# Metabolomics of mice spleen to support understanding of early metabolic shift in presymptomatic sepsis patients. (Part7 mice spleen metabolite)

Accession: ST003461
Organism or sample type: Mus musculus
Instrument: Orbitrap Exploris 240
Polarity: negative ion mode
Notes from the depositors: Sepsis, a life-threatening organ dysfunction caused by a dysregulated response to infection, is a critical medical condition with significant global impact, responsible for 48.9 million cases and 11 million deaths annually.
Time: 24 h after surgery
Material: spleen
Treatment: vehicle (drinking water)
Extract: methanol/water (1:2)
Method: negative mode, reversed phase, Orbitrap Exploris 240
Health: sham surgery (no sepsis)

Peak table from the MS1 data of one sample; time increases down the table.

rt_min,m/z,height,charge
5.54,267.080,2.3e5,-
5.54,572.062,1.7e5,-
5.54,399.083,1.5e5,-
5.54,329.057,1.4e5,-
5.54,357.226,1.2e5,-
5.54,405.073,9.8e4,-
5.54,300.066,9.5e4,-
5.54,384.010,8.4e4,-
5.54,486.939,7.7e4,-
5.54,407.194,6.0e4,-
5.54,373.981,5.7e4,-
5.54,341.008,5.5e4,-
5.55,320.173,4.9e5,-
5.55,332.183,6.3e4,-
5.55,766.422,6.1e4,-
5.55,110.976,6.0e4,-
5.56,406.162,4.5e5,1
5.56,624.153,4.4e5,1
5.56,482.124,3.6e5,-
5.56,371.266,3.3e5,-
5.56,274.141,2.0e5,-
5.56,723.309,1.1e5,-
5.56,316.151,9.0e4,-
5.56,459.074,8.1e4,-
5.56,301.152,7.5e4,-
5.56,435.112,7.0e4,-
5.57,384.078,4.8e5,1
5.57,351.005,4.6e5,-
5.57,452.228,4.5e5,-
5.57,289.944,4.3e5,-
5.57,147.045,3.6e5,-
5.57,232.931,2.5e5,1
5.57,291.942,2.5e5,-
5.57,497.063,2.5e5,1
5.57,601.197,2.4e5,1
5.57,375.225,2.0e5,-
5.57,318.167,1.9e5,-
5.57,329.220,1.9e5,-
5.57,416.252,1.8e5,-
5.57,318.010,1.8e5,-
5.57,421.043,1.6e5,-
5.57,587.007,1.4e5,-
5.57,213.124,1.4e5,-
5.57,232.059,1.1e5,-
5.57,294.030,1.1e5,-
5.57,254.976,1.0e5,-
5.57,366.131,1.0e5,-
5.57,472.077,1.0e5,-
5.57,157.931,9.7e4,-
5.57,253.968,9.1e4,-
5.57,351.144,8.9e4,-
5.57,665.375,8.5e4,-
5.57,185.947,8.0e4,-
5.57,175.942,7.8e4,-
5.57,381.155,7.0e4,-
5.57,326.993,6.0e4,-
5.58,695.312,4.4e5,1
5.58,265.004,3.9e5,-
5.58,418.039,3.2e5,-
5.58,467.933,2.9e5,1
5.58,302.172,2.6e5,-
5.58,388.199,2.6e5,-
5.58,810.340,2.5e5,1
5.58,426.073,2.4e5,1
5.58,244.130,2.0e5,-
5.58,661.135,1.8e5,-
5.58,332.146,1.5e5,-
5.58,496.055,1.5e5,-
5.58,312.951,1.0e5,-
5.58,374.049,7.5e4,-
5.58,420.034,7.4e4,-
5.58,280.041,7.2e4,-
5.58,308.007,6.8e4,-
5.58,441.045,5.7e4,-
5.59,676.188,4.1e5,-
5.59,501.080,4.0e5,1
5.59,361.105,3.9e5,-
5.59,302.136,2.8e5,-
5.59,542.061,2.2e5,1
5.59,359.194,1.7e5,-
5.59,337.008,1.5e5,-
5.59,584.121,1.2e5,1
5.59,377.989,1.1e5,-
5.59,388.040,9.9e4,-
5.59,322.980,9.8e4,-
5.59,367.960,9.4e4,-
5.59,455.933,9.0e4,-
5.59,315.100,8.9e4,-
5.59,354.999,8.7e4,-
5.59,371.242,8.3e4,-
5.59,421.927,5.6e4,-
5.60,553.293,2.8e5,2
5.60,544.293,2.2e5,-
5.60,371.977,1.9e5,-
5.60,298.966,1.8e5,-
5.60,373.974,1.3e5,-
5.60,347.037,1.2e5,-
5.60,372.985,1.1e5,-
5.60,374.981,7.2e4,-
5.60,306.999,7.1e4,-
5.60,288.937,6.7e4,-
5.60,390.039,6.4e4,-
5.61,322.154,1.5e5,-
5.61,479.211,9.6e4,-
5.61,415.232,7.6e4,-
5.62,258.146,3.2e5,-
5.62,125.873,2.9e5,-
5.62,215.869,2.8e5,-
5.62,137.899,2.2e5,-
5.62,227.894,2.1e5,-
5.62,207.931,2.0e5,-
5.62,217.866,1.8e5,-
5.62,127.870,1.7e5,-
5.62,452.192,1.6e5,-
5.62,530.208,1.5e5,-
5.62,183.848,1.3e5,-
5.62,197.902,9.0e4,-
5.62,143.935,8.8e4,-
5.62,123.902,8.7e4,-
5.62,207.837,8.1e4,-
5.62,205.840,7.1e4,-
5.63,346.047,3.6e5,1
5.63,316.152,2.8e5,-
5.63,336.018,2.8e5,-
5.63,188.986,2.1e5,-
5.63,170.871,2.0e5,-
5.63,229.874,1.7e5,-
5.63,325.990,1.6e5,-
5.63,128.878,1.5e5,-
5.63,172.868,1.4e5,-
5.63,211.918,1.2e5,-
5.63,346.210,1.2e5,-
5.63,157.872,1.2e5,-
5.63,327.987,1.1e5,-
5.63,187.861,1.0e5,-
5.63,307.856,9.7e4,-
5.63,248.887,9.3e4,-
5.63,182.897,8.7e4,-
5.63,257.914,8.5e4,-
5.63,308.864,7.1e4,-
5.63,134.988,7.1e4,-
5.63,193.877,7.1e4,-
5.63,197.890,7.0e4,-
5.63,430.144,6.9e4,-
5.63,301.050,6.6e4,-
5.63,231.871,6.6e4,-
5.63,300.042,6.0e4,-
5.63,153.900,5.9e4,-
5.63,163.941,5.7e4,-
5.63,300.204,5.6e4,-
5.65,162.839,3.8e5,-
5.65,160.842,3.7e5,-
5.65,274.141,2.7e5,-
5.65,442.032,1.9e5,-
5.65,432.003,1.6e5,-
5.65,164.836,1.3e5,-
5.65,288.157,1.2e5,-
5.65,766.350,1.0e5,-
5.65,332.183,8.8e4,-
5.65,691.333,7.1e4,1
5.65,402.149,7.0e4,-
5.65,338.859,6.9e4,-
5.65,339.838,6.5e4,-
5.65,440.185,6.5e4,-
5.66,381.163,3.4e5,1
5.66,318.167,2.8e5,-
5.66,364.173,1.0e5,-
5.66,138.907,1.0e5,-
5.66,700.335,6.6e4,-
5.67,317.126,3.4e5,1
5.67,609.337,1.9e5,1
5.67,424.058,1.8e5,-
5.67,414.029,1.0e5,-
5.67,379.060,9.1e4,-
5.68,344.183,2.6e5,1
5.68,272.162,1.8e5,1
5.68,393.128,1.5e5,-
5.68,292.130,1.1e5,-
5.68,396.127,1.0e5,-
5.68,389.183,7.0e4,-
5.68,386.155,6.4e4,-
5.69,306.008,4.9e5,-
5.69,488.158,2.6e5,-
5.69,341.984,2.5e5,-
5.69,399.225,2.4e5,-
5.69,317.045,1.9e5,-
5.69,524.135,1.9e5,-
5.69,308.005,1.6e5,-
5.69,307.016,1.4e5,-
5.69,343.981,1.4e5,-
5.69,342.992,1.3e5,-
5.69,285.107,1.2e5,-
5.69,399.272,9.5e4,-
5.69,380.230,9.0e4,-
5.69,271.039,8.0e4,-
5.69,360.178,7.7e4,-
5.69,319.045,7.6e4,-
5.69,385.032,6.3e4,-
5.69,312.042,6.3e4,-
5.69,218.117,6.0e4,-
